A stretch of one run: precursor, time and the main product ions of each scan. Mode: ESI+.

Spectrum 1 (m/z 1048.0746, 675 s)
strong (>30%): 1048.0762
medium (5-30%): 70.0648 86.0945 126.0546 183.1490 209.0908 211.1424 247.1300 308.1970 344.1825 345.1839 620.3358 763.4344 990.5325 991.0298 991.5396 1038.0817 1038.5925

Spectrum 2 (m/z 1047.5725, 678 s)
strong (>30%): 344.1811 1047.5709
medium (5-30%): 70.0639 183.1482 195.1131 199.1063 211.1445 212.1505 227.1014 229.1181 455.2662 928.5023 948.4642 949.4641 991.0266 1037.0771 1037.5834 1038.0813

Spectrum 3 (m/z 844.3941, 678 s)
strong (>30%): 771.4088 772.4139 844.3960
medium (5-30%): 110.0705 157.0953 173.0670 197.1288 211.1445 344.1809 527.2961 573.3386 603.3242 605.3272 628.2565 693.8720 746.3789 773.4058 799.4025

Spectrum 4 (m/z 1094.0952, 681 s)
strong (>30%): 70.0648 227.1033 344.1826 926.4886 927.4931 1094.0945
medium (5-30%): 298.1799 342.1839 345.1852 392.2375 427.2685 455.2644 537.3033 583.3190 584.3285 928.5086 933.5295 1085.0951

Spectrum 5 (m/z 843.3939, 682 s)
strong (>30%): 70.0649 86.0959 843.3974
medium (5-30%): 102.0452 110.0707 130.0626 183.1475 187.1203 211.1418 292.1217 359.2012 360.1980 409.2431 454.2371 455.2677 603.3287 771.4147 800.3534

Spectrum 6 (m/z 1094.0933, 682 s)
strong (>30%): 227.1014 344.1800 926.4907 1094.0950
medium (5-30%): 70.0665 229.1210 428.2707 472.2397 527.2770 537.3024 583.3263 584.3210 638.3459 659.3332 927.4891 933.5218 934.5295 1032.5927

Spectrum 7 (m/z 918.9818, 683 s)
strong (>30%): 70.0639 101.0700 226.1582 227.1065 344.1804
medium (5-30%): 84.0461 102.0537 183.1463 195.1143 229.1174 230.1134 345.1844 455.2661 487.1938 675.8915 910.4769 911.4825 918.9876

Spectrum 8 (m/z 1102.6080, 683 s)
strong (>30%): 227.1017 229.1175 344.1807 583.3259 926.4880 1032.5916 1093.5955 1094.0935 1094.5963
medium (5-30%): 70.0644 199.1088 454.2260 555.3381 834.4637 923.9401 933.5366 991.0256 1095.0905

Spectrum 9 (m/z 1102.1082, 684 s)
strong (>30%): 227.1013 344.1845 583.3195 1093.5946 1094.0977 1094.6006 1095.0988
medium (5-30%): 70.0638 245.1158 312.1896 345.1852 409.2467 555.3292 620.3406 866.4472 926.4899 1095.6038 1102.1169

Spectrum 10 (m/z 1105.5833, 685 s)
strong (>30%): 344.1776 927.4940 991.0402 1105.5859
medium (5-30%): 70.0668 201.1192 229.1173 263.1389 309.1573 409.2406 502.2643 575.8172 583.3236 583.3382 610.3575 941.4604 990.5315 1001.4316

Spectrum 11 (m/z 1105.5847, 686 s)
strong (>30%): 344.1756 345.1843 991.5290 1105.5851
medium (5-30%): 70.0649 101.0702 169.0955 199.1108 308.1992 312.1941 314.1819 366.1638 373.1704 638.3527 698.8802 798.4656 819.9565 1095.5940

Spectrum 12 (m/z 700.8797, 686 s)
strong (>30%): 70.0645 71.0689 115.0879 127.0882 155.0810 229.1537 383.2291 611.3489 627.3450
medium (5-30%): 72.0792 147.0672 172.1106 183.1497 211.1413 244.1270 245.1120 256.1450 372.2105

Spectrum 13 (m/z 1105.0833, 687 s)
strong (>30%): 1105.0863
medium (5-30%): 120.0813 227.1035 230.1156 235.0942 267.1119 279.0993 341.1808 583.3243 715.8011 718.9089 929.4843 948.4849 991.0320 991.5334 992.0371 1000.5736 1095.0940

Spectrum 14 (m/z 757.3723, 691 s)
strong (>30%): 70.0647 267.1338 344.1829
medium (5-30%): 120.0829 130.0665 132.1064 164.0185 169.1316 183.1158 183.1487 199.1084 227.1042 229.1209 230.1115 268.1397 345.1848 478.1494 612.3036

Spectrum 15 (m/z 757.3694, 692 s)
strong (>30%): 70.0643 344.1832
medium (5-30%): 71.0687 84.0429 84.0797 120.0795 199.1067 227.1049 229.1197 245.1148 267.1338 345.1828
weak (<5%): 71.0611 72.0800 118.0858 154.0546 244.1297 268.1390

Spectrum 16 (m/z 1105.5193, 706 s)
strong (>30%): 70.0654 86.0956 359.2070 926.4859 1105.5132
medium (5-30%): 84.0809 120.0816 250.0922 342.1794 344.1823 357.1877 512.2631 534.2882 603.3252 604.3277 655.3238 865.4530 866.4581

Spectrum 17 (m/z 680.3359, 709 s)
strong (>30%): 214.0613
medium (5-30%): 70.0640 84.0418 157.0964 161.0314 170.0647 177.9948 183.1507 186.0655 212.1467 215.0660 242.0547 243.0639 327.1452 328.1567 329.1562 355.1388 663.3296

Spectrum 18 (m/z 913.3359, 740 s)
strong (>30%): 369.0624 468.1680
medium (5-30%): 343.0843 370.0651 469.1699 470.1703
weak (<5%): 344.0868 371.0637 471.1693

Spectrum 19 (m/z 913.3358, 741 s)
strong (>30%): 369.0627 468.1678
medium (5-30%): 343.0834 370.0647 469.1721
weak (<5%): 345.0805 470.1672

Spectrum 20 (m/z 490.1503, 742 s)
strong (>30%): 490.1488
medium (5-30%): 89.0582 93.0454 98.1006 115.0552 122.0467 133.0931 144.0781 168.1085 194.0803 197.1071 205.0243 222.1014 240.1216 286.0594 321.1062 365.0625 458.1612

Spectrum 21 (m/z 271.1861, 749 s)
strong (>30%): 271.1863
medium (5-30%): 57.0691 74.9306 95.0897 101.0037 107.0866 114.0906 122.0729 127.0579 135.0859 136.9749 156.8882 168.1084 188.9681 198.1847 210.8797 214.1539 226.0887

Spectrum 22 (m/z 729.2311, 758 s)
strong (>30%): 70.9797 193.0335 275.0651 499.1436 517.1541
medium (5-30%): 56.9657 147.0749 158.0284 197.1293 223.0434 223.1139 225.0599 257.0469 258.0112 316.1661 393.0616 497.1762 500.1499

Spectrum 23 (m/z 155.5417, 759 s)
strong (>30%): 115.0531 116.0597
medium (5-30%): 50.0135 56.9637 63.0202 65.0378 66.9846 72.9848 74.9312 78.9845 88.9807 96.0797 99.0864 110.9767 111.9843 127.0523 139.0550 152.0680

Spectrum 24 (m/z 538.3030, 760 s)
strong (>30%): 70.0636 169.0779 215.1383 395.2285
medium (5-30%): 118.0839 125.1078 144.0822 154.0656 170.0788 172.0569 183.0909 184.0978 239.1547 275.0654 324.1670 396.2322 437.0564 538.3064

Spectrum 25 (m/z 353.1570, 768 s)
strong (>30%): 353.1570
medium (5-30%): 61.0095 80.9464 107.0884 155.1442 156.9529 159.0685 180.9023 222.9076 240.0903 269.1490
weak (<5%): 158.9665 170.0727 184.0754

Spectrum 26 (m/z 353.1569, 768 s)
strong (>30%): 353.1572
medium (5-30%): 61.0088 74.9899 80.9466 99.9865 115.0938 123.0777 129.1030 157.9911 194.1151 198.9284 211.1433 227.9219 256.1362
weak (<5%): 82.9418 85.0637 113.0631

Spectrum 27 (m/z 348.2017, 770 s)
strong (>30%): 113.0602
medium (5-30%): 69.0330 114.0630
weak (<5%): 62.0584 77.0048 99.0798 101.0066 115.0551 136.0620 194.9309 246.1079 269.0464

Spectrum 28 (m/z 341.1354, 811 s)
strong (>30%): 240.2317
medium (5-30%): 71.0870 77.0047 97.9907 103.0199 145.1032 157.0338 167.0453 173.1355 184.0773 211.0620 341.1348

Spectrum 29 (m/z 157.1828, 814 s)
strong (>30%): 72.0801
medium (5-30%): 55.9343 60.9860 63.9967 70.0638 72.9365 72.9854 73.0827 78.9841 79.0202 100.9435
weak (<5%): 56.9437 57.0691 73.9880 74.9305 98.0595 115.0553 116.9756

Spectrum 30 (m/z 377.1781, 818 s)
strong (>30%): 377.1783
medium (5-30%): 57.0699 70.0632 83.0649 133.0877 169.0811 170.0605 172.0667 218.0560 289.1480 298.1421

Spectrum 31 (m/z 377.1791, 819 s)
strong (>30%): 377.1786
medium (5-30%): 67.0564 70.0642 72.0781 90.9772 129.1012 173.1051 201.1248 222.0966 238.0499 287.1268 288.1172 336.8434
weak (<5%): 335.1632

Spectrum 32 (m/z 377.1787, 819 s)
strong (>30%): 377.1794
medium (5-30%): 70.0632 86.0979 120.0587 157.1335 164.9251 179.1063 184.1525 210.0981 213.0519 217.1201 275.1188 287.1259 317.1673
weak (<5%): 222.0999 245.0803 320.1943

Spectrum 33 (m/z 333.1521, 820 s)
strong (>30%): 333.1522
medium (5-30%): 81.0689 97.1006 98.9829 110.0389 136.0730 174.8632 184.9906 216.9902 247.1026
weak (<5%): 201.0593 243.1134

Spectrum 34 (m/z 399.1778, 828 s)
strong (>30%): 399.1765
medium (5-30%): 70.0670 75.0891 135.0027 163.1162 180.0244 205.0827 209.0769 283.1404 308.9785 380.3185 381.1721 383.1779 384.1497

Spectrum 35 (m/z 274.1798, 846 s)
strong (>30%): 159.0685 274.1823
medium (5-30%): 80.9477 81.0689 86.0951 93.0591 111.0624 130.0642 131.0673 143.0730 144.0436 147.0807 184.0742 186.0909 193.9906 197.0811 207.0788 239.1390

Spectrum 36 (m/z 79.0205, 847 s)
strong (>30%): 63.9967 79.0205
medium (5-30%): 48.9734 61.0101 62.0185 62.9891
weak (<5%): 45.9853 46.9942 64.9732 64.9959 65.4807 68.9641

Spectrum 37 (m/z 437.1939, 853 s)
strong (>30%): 437.1923
medium (5-30%): 110.0717 134.0876 136.0620 171.9973 184.9868 227.0872 264.8680 319.1794 330.7447 333.1413 396.2274 428.1703 433.9850

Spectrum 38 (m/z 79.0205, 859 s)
strong (>30%): 63.9974 79.0209
medium (5-30%): 61.0102 62.9891
weak (<5%): 48.9736 62.0182 62.0287

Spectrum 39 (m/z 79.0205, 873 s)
strong (>30%): 63.9971 79.0206
medium (5-30%): 61.0096
weak (<5%): 46.9949 62.0166 65.4774 71.4881

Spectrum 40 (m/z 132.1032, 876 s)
strong (>30%): 86.0958
medium (5-30%): 56.0485 62.9284 68.9994 69.0683 69.0749 78.9428 88.0133

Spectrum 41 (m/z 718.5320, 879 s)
strong (>30%): 577.5175 578.5209
medium (5-30%): 55.0531 71.0840 81.0687 95.0870 97.0995 109.1025 174.9383 222.9243 239.2360 240.2378 265.2540 282.2783 283.2805 308.2957 579.5256 679.5596

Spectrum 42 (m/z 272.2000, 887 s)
strong (>30%): 159.0669 272.1992
medium (5-30%): 69.0320 119.0894 120.0431 131.0476 136.9727 146.0600 148.0858 157.0516 172.0774 173.0794 186.0927 215.0150
weak (<5%): 190.9089

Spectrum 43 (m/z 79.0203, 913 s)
strong (>30%): 63.9972 79.0203
medium (5-30%): 46.9935 61.0095 62.0180 62.9894
weak (<5%): 60.9742 65.4774 76.9969

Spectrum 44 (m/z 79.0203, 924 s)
strong (>30%): 63.9975 79.0206
medium (5-30%): 61.0107 62.0176
weak (<5%): 48.9725 58.9970 60.4798 62.9894 65.0022 69.4856 72.9911

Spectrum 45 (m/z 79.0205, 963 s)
strong (>30%): 63.9970 79.0203
medium (5-30%): 60.4799 61.0099 62.0168 62.9894
weak (<5%): 48.9726 59.9763 64.9958

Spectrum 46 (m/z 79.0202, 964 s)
strong (>30%): 63.9970 79.0207
medium (5-30%): 46.9936 61.0102 62.0170 62.9884
weak (<5%): 48.9725 59.9761 60.4799 64.9737

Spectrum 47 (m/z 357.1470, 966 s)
strong (>30%): 357.1482
medium (5-30%): 90.9766 91.0530 96.9191 99.0798 101.0026 109.0994 115.0916 141.0915 162.0910 169.0626 177.0503 182.1158 191.1726 197.0831 220.9352 235.1713 239.0442

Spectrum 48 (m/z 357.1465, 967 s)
strong (>30%): 357.1467
medium (5-30%): 69.0685 72.0812 81.0675 90.9766 115.0583 127.0737 180.0560 195.1651 217.9288 220.9308 244.1302 300.1749 315.1857
weak (<5%): 350.1790

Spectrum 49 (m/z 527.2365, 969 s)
strong (>30%): 124.9374 198.9738 527.2352
medium (5-30%): 69.0680 106.9463 127.0387 133.0894 137.0241 199.0839 210.1315 215.0854 216.9817 229.1512 338.8290 387.1771 498.6032 513.3920 514.6642

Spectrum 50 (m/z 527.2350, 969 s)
strong (>30%): 198.9743 216.9841 527.2388
medium (5-30%): 115.0857 124.9393 129.1065 131.0711 142.9480 155.0798 187.0649 199.9776 221.1198 296.2396 317.2554 327.2038 412.8564 435.1886 469.2888

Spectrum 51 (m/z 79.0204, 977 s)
strong (>30%): 63.9971 79.0204
medium (5-30%): 46.9947 61.0093 62.0181
weak (<5%): 58.5046 62.9890 64.9682 77.5038

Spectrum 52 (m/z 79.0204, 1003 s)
strong (>30%): 63.9970 79.0218
medium (5-30%): 48.9742 58.9861 61.0090
weak (<5%): 45.9960 46.9945 49.5377

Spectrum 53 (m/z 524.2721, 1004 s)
strong (>30%): 124.9382 524.2751
medium (5-30%): 90.9772 96.9215 142.9478 167.9797 170.9160 185.9916 196.0484 220.9144 236.9897 253.9733 352.6544 369.1334 439.2538 456.9748

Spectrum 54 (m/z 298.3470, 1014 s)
strong (>30%): 74.0954 298.3454
medium (5-30%): 57.0690 79.0528 83.0838 90.9786 95.0840 114.9659 115.0554 131.0740 137.0951 141.1285 167.0880 184.0742 196.1773 204.1821 239.0904 268.1236

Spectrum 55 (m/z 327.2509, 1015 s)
strong (>30%): 98.9873 327.2497
medium (5-30%): 77.0043 109.0995 115.0782 129.0728 165.0137 185.1628 223.1708 231.9599 248.9137 250.9983 285.2599

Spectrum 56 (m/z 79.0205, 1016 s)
strong (>30%): 63.9974 79.0203
medium (5-30%): 46.9950 48.9747 61.0096 62.0184
weak (<5%): 57.9343 58.9853 60.9740 62.9890

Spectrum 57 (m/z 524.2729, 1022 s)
strong (>30%): 167.9806 463.2200 464.2204 524.2706
medium (5-30%): 62.9817 72.0790 124.9359 185.9896 195.1188 222.9709 235.0914 253.1650 259.2227 320.0927 354.1108 443.1549 465.2273 481.2224

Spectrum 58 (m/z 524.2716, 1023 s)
strong (>30%): 124.9377 167.9819 463.2190 524.2733
medium (5-30%): 73.0662 177.1121 210.1135 371.1593 443.1674 464.2261 472.2769
weak (<5%): 177.8761 196.1206 198.9744 238.1114 322.9369 342.8440 479.1803

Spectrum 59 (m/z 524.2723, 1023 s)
strong (>30%): 124.9374 463.2180 464.2292 524.2745
medium (5-30%): 62.9813 70.0640 80.9478 123.0808 136.0623 167.9829 182.9800 185.9905 204.0073 216.9833 465.2192 481.2282 482.2302 504.3309

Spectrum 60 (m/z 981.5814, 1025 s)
strong (>30%): 459.2477 460.2516 502.2906 503.2948
medium (5-30%): 145.9971 340.2941 441.2357 461.2504 504.2947 524.2744 981.5767
weak (<5%): 142.0273 339.2904 379.2767 463.2191 480.3068 762.4935 874.4465

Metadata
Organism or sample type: Pseudomonas aeruginosa
MS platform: timsTOF Pro
Study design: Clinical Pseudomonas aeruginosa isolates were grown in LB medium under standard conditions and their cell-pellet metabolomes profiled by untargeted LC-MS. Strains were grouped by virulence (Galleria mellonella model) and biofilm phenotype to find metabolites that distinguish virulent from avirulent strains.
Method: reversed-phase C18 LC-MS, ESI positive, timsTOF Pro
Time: grown to OD600 about 2
Strain: isolate MHH17767
Medium: LB medium
Material: bacterial cell pellet
Extract: methanol
Title: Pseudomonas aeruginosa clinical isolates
